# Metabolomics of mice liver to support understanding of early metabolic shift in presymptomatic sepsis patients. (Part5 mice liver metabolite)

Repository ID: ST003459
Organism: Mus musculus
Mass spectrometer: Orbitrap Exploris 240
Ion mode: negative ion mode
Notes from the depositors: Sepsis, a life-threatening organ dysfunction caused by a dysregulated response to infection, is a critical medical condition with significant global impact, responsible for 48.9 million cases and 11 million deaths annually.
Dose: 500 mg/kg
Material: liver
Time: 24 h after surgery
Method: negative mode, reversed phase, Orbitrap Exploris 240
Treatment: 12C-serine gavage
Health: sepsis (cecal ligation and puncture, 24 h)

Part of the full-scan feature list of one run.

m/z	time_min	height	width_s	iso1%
143.952	13.23	1.7e5	5	-
121.905	13.23	1.5e5	4	-
231.870	13.23	1.4e5	5	-
406.862	13.23	1.4e5	4	-
207.931	13.23	1.0e5	10	-
321.872	13.23	9.9e4	5	-
342.825	13.23	9.7e4	5	-
178.961	13.23	8.7e4	3	-
309.857	13.23	8.4e4	4	-
86.947	13.23	8.1e4	5	-
165.894	13.23	8.1e4	6	-
89.941	13.23	7.6e4	10	-
566.772	13.23	6.7e4	7	-
147.935	13.23	6.4e4	5	-
223.951	13.23	6.3e4	25	-
176.949	13.23	6.2e4	13	-
550.799	13.23	5.6e4	17	-
141.936	13.23	5.1e4	10	-
218.868	13.23	5.0e4	15	-
187.947	13.23	4.8e4	20	-
602.765	13.23	4.8e4	6	-
306.924	13.23	4.0e4	10	-
191.936	13.23	3.8e4	5	-
177.962	13.23	3.7e4	18	-
466.795	13.23	3.6e4	16	-
206.855	13.24	4.8e4	123	-
214.880	13.24	2.9e4	5	-
519.778	13.25	4.8e4	25	-
271.874	13.25	3.9e4	17	-
369.878	13.25	3.8e4	7	-
538.801	13.25	3.5e4	7	-
324.846	13.25	3.5e4	9	-
355.849	13.25	3.3e4	24	-
223.902	13.26	1.4e5	7	-
619.767	13.26	4.4e4	28	-
308.864	13.26	3.8e4	27	-
206.966	13.26	3.2e4	9	-
343.894	13.26	3.1e4	16	-
394.817	13.26	3.0e4	12	-
738.767	13.27	5.1e4	128	-
146.884	13.27	3.2e4	16	-
464.164	13.27	2.8e4	4	-
102.934	13.28	8.4e4	16	-
372.901	13.28	4.6e4	22	-
398.887	13.28	3.2e4	31	-
217.872	13.28	2.9e4	9	-
224.909	13.29	3.9e4	17	-
171.947	13.29	3.4e4	11	-
304.915	13.30	5.0e4	6	-
117.000	13.30	3.0e4	12	-
292.883	13.32	3.5e4	8	-
418.846	13.32	3.4e4	20	-
128.871	13.32	3.2e4	9	-
257.920	13.33	3.5e4	17	-
495.791	13.33	3.4e4	3	-
507.876	13.34	4.4e4	103	-
417.849	13.34	4.3e4	20	-
474.781	13.34	3.9e4	13	-
384.874	13.34	3.7e4	15	-
147.942	13.34	3.1e4	16	-
344.864	13.34	3.0e4	7	-
624.755	13.35	4.5e4	22	-
297.925	13.35	3.9e4	11	-
199.887	13.35	3.2e4	6	-
538.826	13.35	3.1e4	7	-
403.849	13.35	3.0e4	9	-
191.946	13.36	3.6e4	15	-
464.803	13.36	3.5e4	8	-
175.962	13.37	7.2e4	19	-
188.888	13.37	5.0e4	101	-
228.897	13.37	4.0e4	8	-
156.895	13.37	3.9e4	35	-
319.890	13.37	3.0e4	10	-
414.851	13.37	3.0e4	5	-
280.869	13.37	2.9e4	8	-
251.915	13.38	4.3e4	48	-
325.907	13.38	4.1e4	57	-
464.164	13.38	3.3e4	15	-
468.816	13.38	3.3e4	20	-
342.825	13.38	3.1e4	9	-
178.904	13.39	3.6e4	41	-
517.779	13.39	3.4e4	29	-
100.953	13.39	3.2e4	16	-
181.907	13.39	3.0e4	7	-
492.795	13.39	2.8e4	3	-
132.960	13.39	2.8e4	9	-
251.938	13.40	4.6e4	14	-
324.908	13.40	3.4e4	9	-
290.890	13.41	3.9e4	39	-
223.902	13.43	1.6e5	7	-
162.934	13.43	4.5e4	36	-
131.944	13.43	4.5e4	16	-
369.878	13.43	4.3e4	8	-
231.871	13.43	3.2e4	7	-
271.874	13.44	4.2e4	41	-
216.870	13.44	3.6e4	18	-
348.839	13.44	3.4e4	11	-
177.952	13.44	2.9e4	7	-
244.884	13.45	3.3e4	9	-
260.902	13.45	3.0e4	11	-
